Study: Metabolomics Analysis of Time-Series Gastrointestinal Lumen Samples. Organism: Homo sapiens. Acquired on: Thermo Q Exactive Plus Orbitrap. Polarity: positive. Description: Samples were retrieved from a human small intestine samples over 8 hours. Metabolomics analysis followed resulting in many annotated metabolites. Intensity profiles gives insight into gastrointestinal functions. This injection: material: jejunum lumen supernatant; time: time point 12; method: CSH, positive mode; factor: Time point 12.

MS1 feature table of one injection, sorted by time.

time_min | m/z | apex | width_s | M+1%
0.46 | 290.1611 | 2.2e5 | 3 | -
0.46 | 331.1877 | 2.0e5 | 2 | -
0.46 | 155.1073 | 1.8e5 | 3 | -
0.46 | 344.2560 | 1.8e5 | 2 | -
0.46 | 274.1661 | 1.7e5 | 2 | -
0.46 | 188.1288 | 1.6e5 | 3 | -
0.46 | 336.2395 | 1.6e5 | 2 | -
0.46 | 165.0917 | 1.5e5 | 3 | -
0.46 | 262.1661 | 1.5e5 | 3 | -
0.46 | 210.1862 | 1.4e5 | 4 | -
0.46 | 332.2082 | 1.4e5 | 3 | -
0.46 | 278.1611 | 1.2e5 | 2 | -
0.46 | 260.1509 | 1.2e5 | 4 | -
0.46 | 242.1761 | 1.2e5 | 3 | -
0.47 | 468.2837 | 7.7e5 | 2 | -
0.47 | 299.1404 | 4.6e5 | 2 | -
0.47 | 1015.6005 | 4.4e5 | 2 | -
0.47 | 300.2182 | 4.2e5 | 3 | -
0.47 | 487.3435 | 3.8e5 | 4 | -
0.47 | 456.2516 | 2.7e5 | 3 | -
0.47 | 550.3436 | 2.4e5 | 2 | -
0.47 | 505.3545 | 2.3e5 | 2 | -
0.47 | 397.2714 | 1.9e5 | 2 | -
0.47 | 485.3280 | 1.8e5 | 3 | -
0.47 | 293.1871 | 1.8e5 | 2 | -
0.47 | 129.5815 | 1.8e5 | 2 | -
0.47 | 129.5844 | 1.6e5 | 2 | -
0.47 | 553.3390 | 1.6e5 | 3 | -
0.47 | 236.1504 | 1.3e5 | 4 | -
0.47 | 303.1716 | 1.3e5 | 2 | -
0.47 | 555.3555 | 1.2e5 | 4 | -
0.47 | 305.1873 | 1.2e5 | 3 | -
0.47 | 335.1616 | 1.2e5 | 3 | -
0.48 | 520.3311 | 9.2e5 | 2 | -
0.48 | 129.3306 | 6.9e5 | 2 | -
0.48 | 358.2715 | 6.0e5 | 2 | -
0.48 | 129.3337 | 4.8e5 | 2 | -
0.48 | 531.3481 | 4.4e5 | 2 | -
0.48 | 538.2530 | 4.3e5 | 2 | -
0.48 | 251.1865 | 4.1e5 | 2 | -
0.48 | 318.1924 | 3.7e5 | 3 | -
0.48 | 312.2181 | 3.4e5 | 3 | -
0.48 | 478.3011 | 3.4e5 | 3 | -
0.48 | 212.1656 | 3.0e5 | 4 | -
0.48 | 245.2234 | 2.6e5 | 2 | -
0.48 | 343.1663 | 2.6e5 | 2 | -
0.48 | 120.5714 | 2.5e5 | 2 | -
0.48 | 503.3387 | 2.4e5 | 3 | -
0.48 | 521.3491 | 2.4e5 | 3 | -
0.48 | 523.3647 | 2.1e5 | 3 | -
0.48 | 248.1503 | 2.0e5 | 2 | -
0.48 | 572.3818 | 1.8e5 | 3 | -
0.48 | 120.5741 | 1.7e5 | 2 | -
0.48 | 537.3439 | 1.5e5 | 2 | -
0.48 | 507.3697 | 1.5e5 | 2 | -
0.48 | 322.2237 | 1.3e5 | 2 | -
0.49 | 333.1458 | 1.1e6 | 3 | 22
0.49 | 556.3324 | 7.5e5 | 2 | 32
0.49 | 149.0603 | 4.0e5 | 2 | -
0.49 | 200.1654 | 3.8e5 | 3 | -
0.49 | 216.1603 | 3.1e5 | 2 | -
0.49 | 198.1497 | 2.8e5 | 4 | -
0.49 | 743.2950 | 2.6e5 | 3 | -
0.49 | 584.3457 | 2.4e5 | 2 | -
0.49 | 231.1713 | 2.4e5 | 3 | -
0.49 | 569.3353 | 2.2e5 | 2 | -
0.49 | 471.3492 | 1.9e5 | 2 | -
0.49 | 539.3590 | 1.7e5 | 3 | -
0.49 | 171.1021 | 1.7e5 | 2 | -
0.49 | 272.1293 | 1.5e5 | 5 | -
0.49 | 211.1339 | 1.5e5 | 2 | -
0.49 | 568.3511 | 1.4e5 | 2 | -
0.49 | 556.3873 | 1.4e5 | 3 | -
0.50 | 334.2237 | 9.3e5 | 2 | -
0.50 | 271.1552 | 8.0e5 | 2 | -
0.50 | 125.0740 | 7.3e5 | 2 | -
0.50 | 580.3311 | 5.7e5 | 2 | -
0.50 | 125.0769 | 4.9e5 | 2 | -
0.50 | 320.2080 | 4.2e5 | 2 | -
0.50 | 252.2180 | 3.7e5 | 2 | -
0.50 | 1043.5682 | 3.7e5 | 2 | -
0.50 | 573.3597 | 3.5e5 | 2 | 40
0.50 | 481.3297 | 2.7e5 | 2 | -
0.50 | 362.2188 | 2.3e5 | 4 | -
0.50 | 125.3249 | 1.9e5 | 2 | -
0.50 | 538.3221 | 1.6e5 | 3 | -
0.50 | 339.2696 | 1.5e5 | 2 | -
0.50 | 292.1764 | 1.4e5 | 4 | -
0.50 | 195.1386 | 1.2e5 | 4 | -
0.50 | 504.3165 | 8.9e5 | 2 | 40
0.50 | 338.2338 | 7.4e5 | 2 | -
0.50 | 224.1865 | 6.5e5 | 2 | -
0.50 | 289.2498 | 5.8e5 | 1 | -
0.50 | 331.1301 | 4.4e5 | 3 | -
0.50 | 514.3217 | 3.4e5 | 2 | -
0.50 | 334.1872 | 2.9e5 | 2 | -
0.50 | 938.6199 | 2.8e5 | 2 | -
0.50 | 123.0809 | 2.5e5 | 5 | -
0.51 | 402.2868 | 1.0e6 | 2 | -
0.51 | 356.2444 | 1.0e6 | 2 | -
0.51 | 915.6346 | 1.0e6 | 2 | 57
0.51 | 1040.6864 | 1.0e6 | 2 | -
0.51 | 497.3607 | 5.9e5 | 2 | 32
0.51 | 237.1596 | 5.6e5 | 2 | -
0.51 | 269.1759 | 5.0e5 | 3 | -
0.51 | 1010.5866 | 3.8e5 | 2 | -
0.51 | 128.0625 | 2.9e5 | 3 | -
0.51 | 219.1752 | 9.6e5 | 3 | 19
0.51 | 969.5817 | 9.5e5 | 2 | 69
0.51 | 337.2539 | 8.2e5 | 2 | -
0.51 | 214.1006 | 6.9e5 | 35 | -
0.51 | 214.0332 | 5.1e5 | 15 | -
0.51 | 120.8337 | 5.0e5 | 2 | -
0.51 | 280.2283 | 4.7e5 | 2 | -
0.51 | 524.3713 | 4.3e5 | 2 | -
0.51 | 567.4391 | 3.7e5 | 2 | -
0.51 | 120.8364 | 3.4e5 | 2 | -
0.51 | 976.6850 | 3.1e5 | 2 | -
0.51 | 214.1809 | 2.3e5 | 3 | -
0.51 | 363.1565 | 1.5e5 | 3 | -
0.52 | 273.1244 | 1.1e6 | 2 | -
0.52 | 976.5970 | 6.8e5 | 1 | -
0.52 | 277.1380 | 5.9e5 | 2 | -
0.52 | 504.2655 | 5.1e5 | 3 | -
0.52 | 553.4238 | 4.3e5 | 2 | -
0.52 | 465.3345 | 3.9e5 | 1 | -
0.52 | 345.0620 | 3.7e5 | 2 | -
0.52 | 171.1498 | 3.6e5 | 22 | -
0.52 | 304.1782 | 2.8e5 | 3 | -
0.53 | 233.1910 | 7.9e5 | 1 | -
0.53 | 937.6157 | 5.0e5 | 3 | -
0.53 | 510.2823 | 4.8e5 | 2 | -
0.53 | 255.1138 | 4.5e5 | 2 | -
0.53 | 446.3127 | 3.9e5 | 3 | -
0.53 | 169.1230 | 3.4e5 | 3 | -
0.53 | 301.1656 | 2.9e5 | 2 | -
0.53 | 346.2241 | 2.3e5 | 3 | -
0.53 | 308.2083 | 2.2e5 | 3 | -
0.53 | 320.2449 | 2.2e5 | 2 | -
0.53 | 201.1130 | 2.1e5 | 1 | -
0.53 | 278.1611 | 2.0e5 | 2 | -
0.53 | 200.1928 | 1.7e5 | 5 | -
0.53 | 209.1546 | 1.6e5 | 2 | -
0.53 | 380.2445 | 1.6e5 | 1 | -
0.53 | 773.3067 | 1.5e5 | 3 | -
0.54 | 364.2345 | 1.0e6 | 2 | -
0.54 | 264.2335 | 8.7e5 | 2 | 22
0.54 | 472.3056 | 8.3e5 | 2 | -
0.54 | 472.3656 | 6.0e5 | 2 | -
0.54 | 123.1173 | 5.4e5 | 2 | -
0.54 | 474.3444 | 4.6e5 | 2 | -
0.54 | 336.2033 | 4.5e5 | 2 | -
0.54 | 288.1608 | 4.2e5 | 2 | 24
0.54 | 348.2760 | 4.2e5 | 2 | -
0.54 | 322.1875 | 2.8e5 | 2 | -
0.54 | 300.1605 | 2.5e5 | 2 | -
0.54 | 376.2711 | 8.7e5 | 2 | 17
0.54 | 470.2897 | 8.6e5 | 2 | 31
0.54 | 469.3545 | 2.1e5 | 3 | -
0.54 | 729.3156 | 1.8e5 | 1 | -
0.54 | 341.1587 | 1.7e5 | 2 | -
0.54 | 146.9810 | 1.6e5 | 5 | -
0.54 | 353.1950 | 1.4e5 | 2 | -
0.54 | 348.2395 | 1.4e5 | 3 | -
0.54 | 436.3803 | 1.2e5 | 2 | -
0.55 | 481.3001 | 7.9e5 | 2 | -
0.55 | 453.3704 | 6.5e5 | 2 | -
0.55 | 408.3123 | 3.5e5 | 2 | -
0.55 | 514.4130 | 2.1e5 | 2 | -
0.55 | 454.3914 | 1.8e5 | 2 | -
0.55 | 246.2441 | 1.7e5 | 2 | -
0.55 | 401.3431 | 1.4e5 | 2 | -
0.55 | 492.2721 | 1.3e5 | 2 | -
0.56 | 316.2497 | 1.1e6 | 2 | 16
0.56 | 250.1789 | 6.2e5 | 4 | 13
0.56 | 340.2498 | 5.7e5 | 4 | 18
0.56 | 386.2919 | 5.3e5 | 4 | 29
0.56 | 193.1596 | 4.1e5 | 3 | 18
0.56 | 211.1705 | 3.2e5 | 4 | -
0.56 | 178.1234 | 3.0e5 | 3 | -
0.56 | 494.3499 | 2.9e5 | 1 | -
0.56 | 463.2898 | 2.6e5 | 2 | -
0.56 | 350.2555 | 2.5e5 | 14 | -
0.56 | 539.3040 | 2.2e5 | 2 | -
0.56 | 338.2189 | 1.9e5 | 2 | -
0.56 | 372.2761 | 1.8e5 | 3 | -
0.56 | 562.3800 | 1.7e5 | 2 | -
0.56 | 436.3439 | 1.6e5 | 4 | -
0.56 | 315.3020 | 1.6e5 | 2 | -
0.56 | 340.2323 | 1.6e5 | 2 | -
0.56 | 258.0987 | 1.2e5 | 4 | -
0.57 | 506.2934 | 6.3e5 | 2 | -
0.57 | 175.1489 | 3.4e5 | 4 | -
0.57 | 528.2749 | 3.2e5 | 2 | -
0.57 | 144.9828 | 3.1e5 | 11 | -
0.57 | 360.2760 | 2.9e5 | 2 | -
0.57 | 476.2337 | 1.6e5 | 2 | -
0.57 | 557.3649 | 1.5e5 | 2 | 55
0.57 | 167.1549 | 1.3e5 | 9 | -
0.57 | 530.3725 | 1.2e5 | 1 | -
0.57 | 233.1757 | 1.2e5 | 2 | -
0.57 | 292.1768 | 5.4e5 | 2 | -
0.57 | 412.3076 | 3.1e5 | 2 | -
0.57 | 320.2082 | 2.6e5 | 2 | -
0.57 | 292.2649 | 2.3e5 | 2 | -
0.57 | 379.2976 | 1.8e5 | 2 | -
0.57 | 500.3609 | 1.8e5 | 2 | -
0.57 | 504.3176 | 1.7e5 | 3 | -
0.57 | 526.3582 | 1.2e5 | 2 | -
0.58 | 524.3426 | 2.3e5 | 2 | -
0.58 | 486.3811 | 2.2e5 | 2 | -
0.58 | 505.3180 | 1.5e5 | 2 | -
0.58 | 215.1282 | 1.5e5 | 2 | -
0.58 | 380.2664 | 1.4e5 | 2 | -
0.58 | 180.1603 | 1.2e5 | 7 | -
0.59 | 506.3325 | 6.3e5 | 1 | -
0.59 | 465.3347 | 5.6e5 | 2 | -
0.59 | 488.3020 | 5.5e5 | 1 | -
0.59 | 431.2201 | 5.0e5 | 2 | -
0.59 | 470.2897 | 4.6e5 | 1 | -
0.59 | 460.2712 | 2.9e5 | 2 | -
0.59 | 526.2672 | 2.6e5 | 2 | -
0.60 | 366.2652 | 9.8e5 | 2 | -
0.60 | 552.3321 | 4.8e5 | 2 | -
0.60 | 382.2600 | 3.1e5 | 2 | -
0.60 | 418.2811 | 2.5e5 | 3 | -
0.60 | 430.3183 | 2.0e5 | 3 | -
0.60 | 214.1021 | 8.5e5 | 51 | -
0.60 | 321.2588 | 7.3e5 | 2 | -
0.60 | 450.1555 | 6.8e5 | 3 | -
0.60 | 224.9125 | 6.5e5 | 1 | -
0.60 | 225.1563 | 6.3e5 | 1 | -
0.60 | 201.1644 | 6.1e5 | 2 | -
0.60 | 1143.2718 | 5.5e5 | 2 | 117
0.60 | 1371.9373 | 5.5e5 | 1 | -
0.60 | 214.1489 | 5.0e5 | 10 | -
0.60 | 1368.4324 | 4.8e5 | 2 | -
0.60 | 354.2653 | 4.5e5 | 3 | -
0.60 | 225.1632 | 3.0e5 | 3 | -
0.60 | 1154.7613 | 1.8e5 | 2 | -
0.60 | 215.1802 | 1.5e5 | 3 | -
0.61 | 537.4282 | 1.0e6 | 4 | 26
0.61 | 918.6122 | 8.2e5 | 2 | 121
0.61 | 236.1686 | 6.6e5 | 6 | -
0.61 | 1368.9279 | 2.5e5 | 3 | -
0.61 | 133.1017 | 1.6e5 | 3 | -
0.62 | 481.3654 | 8.6e5 | 4 | 34
0.62 | 192.1389 | 6.7e5 | 2 | -
0.62 | 929.6037 | 5.5e5 | 2 | -
0.62 | 260.1505 | 3.7e5 | 2 | -
0.62 | 506.3494 | 6.6e5 | 2 | -
0.62 | 287.1500 | 6.0e5 | 2 | -
0.62 | 944.6084 | 5.6e5 | 2 | -
0.62 | 523.4126 | 3.4e5 | 4 | -
0.62 | 123.8429 | 2.3e5 | 4 | -
0.62 | 242.1218 | 2.2e5 | 31 | -
0.63 | 551.4441 | 7.4e5 | 4 | 39
0.63 | 214.0306 | 3.8e5 | 3 | -
0.63 | 195.1234 | 3.6e5 | 2 | -
0.63 | 432.4710 | 3.0e5 | 2 | -
0.64 | 230.6522 | 2.4e5 | 2 | -
0.64 | 230.6585 | 1.6e5 | 2 | -
0.64 | 510.3208 | 7.2e5 | 2 | -
0.64 | 478.2487 | 6.7e5 | 2 | -
0.64 | 944.6972 | 6.7e5 | 2 | 66
0.64 | 456.3694 | 6.1e5 | 2 | -
0.64 | 693.9543 | 4.8e5 | 2 | -
0.64 | 230.4011 | 4.6e5 | 2 | -
0.64 | 230.4080 | 2.7e5 | 2 | -
0.65 | 214.0810 | 8.7e5 | 14 | -
0.65 | 943.6033 | 7.9e5 | 3 | -
0.65 | 139.1235 | 5.4e5 | 18 | -
0.65 | 125.9867 | 2.8e5 | 33 | -
0.66 | 525.3920 | 7.9e5 | 3 | -
0.66 | 454.3535 | 5.4e5 | 2 | -
0.66 | 583.2568 | 4.9e5 | 2 | -
0.66 | 556.2580 | 2.9e5 | 4 | -
0.66 | 381.2647 | 2.1e5 | 3 | -
0.66 | 494.2873 | 4.7e5 | 3 | -
0.66 | 404.3022 | 2.3e5 | 2 | -
0.66 | 146.9809 | 1.9e5 | 6 | -
0.66 | 624.2454 | 1.7e5 | 2 | -
0.67 | 259.1486 | 6.6e5 | 24 | 14
0.67 | 390.2650 | 3.3e5 | 4 | -
0.67 | 271.0038 | 2.0e5 | 2 | -
0.67 | 212.0752 | 1.9e5 | 23 | -
0.67 | 364.2344 | 1.2e5 | 3 | -
0.68 | 508.3653 | 7.8e5 | 2 | 34
0.68 | 188.0554 | 1.4e5 | 23 | -
0.69 | 442.3180 | 6.5e5 | 2 | -
0.69 | 419.2421 | 5.2e5 | 2 | 15
0.70 | 465.3052 | 7.2e5 | 3 | -
0.70 | 460.2711 | 2.4e5 | 3 | 30
0.70 | 518.3534 | 2.0e5 | 2 | -
0.70 | 470.3859 | 1.6e5 | 2 | -
0.70 | 432.3321 | 1.3e5 | 3 | -
0.70 | 318.3016 | 7.5e5 | 2 | -
0.70 | 436.3076 | 2.7e5 | 2 | -
0.70 | 172.1702 | 2.6e5 | 2 | -
0.70 | 198.1775 | 2.3e5 | 6 | -
0.70 | 187.0583 | 1.5e5 | 24 | -
0.70 | 258.0986 | 1.4e5 | 24 | -
0.70 | 406.2451 | 1.3e5 | 2 | -
0.70 | 249.2068 | 1.3e5 | 2 | -
0.70 | 697.2893 | 1.2e5 | 2 | -
0.71 | 437.3753 | 6.3e5 | 2 | -
0.71 | 214.0308 | 3.6e5 | 2 | -
0.71 | 374.3069 | 2.6e5 | 3 | -
0.71 | 256.2282 | 1.8e5 | 4 | -
0.71 | 393.3203 | 1.2e5 | 1 | -
0.72 | 214.1454 | 4.1e5 | 4 | -
0.72 | 302.2160 | 3.8e5 | 2 | -
0.72 | 534.3211 | 3.5e5 | 3 | 29
0.72 | 399.2756 | 3.1e5 | 3 | -
0.72 | 196.1800 | 1.6e5 | 15 | -
0.72 | 517.3139 | 1.4e5 | 3 | -
0.72 | 214.1129 | 1.2e5 | 6 | -
0.73 | 444.3336 | 9.3e5 | 3 | 28
0.73 | 363.2636 | 7.1e5 | 2 | -
0.73 | 216.1963 | 5.6e5 | 1 | -
0.73 | 421.2577 | 4.0e5 | 3 | 20
0.73 | 385.3189 | 3.9e5 | 1 | -
0.73 | 399.3350 | 3.1e5 | 2 | -
0.73 | 323.2709 | 2.7e5 | 1 | -
0.73 | 306.2439 | 2.6e5 | 2 | -
0.73 | 242.2852 | 2.2e5 | 2 | -
0.73 | 290.2698 | 1.4e5 | 2 | -
0.73 | 288.9232 | 3.1e5 | 5 | -
0.73 | 429.3742 | 2.9e5 | 2 | -
0.73 | 388.3072 | 2.6e5 | 2 | -
0.73 | 165.0917 | 2.6e5 | 1 | -
0.73 | 284.2596 | 2.0e5 | 2 | -
0.73 | 224.2016 | 1.8e5 | 30 | -
0.73 | 178.1234 | 1.4e5 | 23 | -
0.74 | 269.1661 | 7.9e5 | 2 | -
0.74 | 509.3971 | 2.1e5 | 2 | -
0.74 | 196.1599 | 1.3e5 | 6 | -
0.75 | 360.1818 | 6.8e5 | 1 | -
0.75 | 149.0603 | 5.1e5 | 2 | -
0.75 | 198.1786 | 1.9e5 | 4 | -
0.75 | 302.2337 | 1.8e5 | 8 | -
0.75 | 498.3807 | 1.5e5 | 2 | -
0.76 | 237.1859 | 9.0e5 | 2 | -
0.76 | 568.3270 | 8.8e5 | 3 | 28
0.76 | 516.3106 | 4.5e5 | 3 | -
0.76 | 320.2595 | 4.5e5 | 2 | -
0.76 | 341.2337 | 4.2e5 | 2 | -
0.76 | 437.2528 | 4.2e5 | 2 | -
0.76 | 330.2652 | 4.0e5 | 2 | -
0.76 | 219.1751 | 3.8e5 | 3 | -
0.76 | 418.2968 | 3.8e5 | 1 | -
0.76 | 478.2943 | 3.3e5 | 2 | -
0.76 | 375.2079 | 3.0e5 | 1 | -
0.76 | 436.3076 | 2.9e5 | 2 | -
0.76 | 227.2014 | 2.7e5 | 2 | -
0.76 | 282.2441 | 2.6e5 | 3 | -
0.76 | 334.2754 | 2.5e5 | 3 | -
0.76 | 335.2213 | 2.4e5 | 1 | -
0.76 | 400.3070 | 2.2e5 | 1 | -
0.76 | 295.2280 | 2.0e5 | 1 | -
0.76 | 214.0709 | 2.0e5 | 8 | -
0.76 | 357.1485 | 1.7e5 | 1 | -
0.76 | 380.2806 | 1.6e5 | 3 | -
0.76 | 490.2925 | 1.1e6 | 2 | -
0.76 | 438.3231 | 1.1e6 | 2 | -
0.76 | 376.3071 | 9.6e5 | 2 | -
0.76 | 230.2488 | 9.0e5 | 2 | -
0.76 | 414.3242 | 8.1e5 | 2 | -
0.76 | 316.2858 | 7.9e5 | 2 | -
0.76 | 272.2594 | 6.8e5 | 1 | -
0.76 | 135.1021 | 6.5e5 | 4 | -
0.76 | 337.2365 | 3.8e5 | 2 | -
0.76 | 288.2909 | 3.8e5 | 2 | -
0.76 | 280.2648 | 2.3e5 | 3 | -
0.76 | 296.2597 | 1.9e5 | 6 | -
0.76 | 302.1416 | 1.8e5 | 2 | -
0.76 | 464.3397 | 1.7e5 | 2 | -
0.76 | 500.3061 | 1.3e5 | 2 | -
0.76 | 219.1962 | 1.2e5 | 2 | -
0.77 | 350.2556 | 2.1e5 | 5 | 24
0.77 | 343.3334 | 1.5e5 | 3 | -
0.78 | 302.3068 | 1.5e5 | 3 | -
0.79 | 135.1021 | 6.0e5 | 2 | -
0.79 | 356.9108 | 1.7e5 | 14 | -
0.79 | 220.9352 | 2.9e5 | 16 | -
0.79 | 278.8944 | 1.6e5 | 7 | -
0.80 | 282.9064 | 1.3e5 | 9 | -
0.81 | 226.9521 | 1.8e5 | 15 | -
0.82 | 288.9232 | 4.0e5 | 15 | -
0.83 | 394.2968 | 6.4e5 | 4 | 23
0.84 | 412.3074 | 1.0e6 | 3 | 28
0.84 | 230.2487 | 2.9e5 | 3 | -
0.86 | 191.1801 | 1.5e5 | 4 | -
0.87 | 360.3127 | 3.2e5 | 3 | 23
0.87 | 332.2809 | 2.0e5 | 3 | -
0.87 | 196.1807 | 1.5e5 | 12 | -
0.87 | 316.2860 | 1.3e5 | 3 | -
0.87 | 564.3084 | 3.9e5 | 6 | 33
0.87 | 438.3233 | 2.4e5 | 3 | 27
0.87 | 272.2594 | 1.5e5 | 4 | -
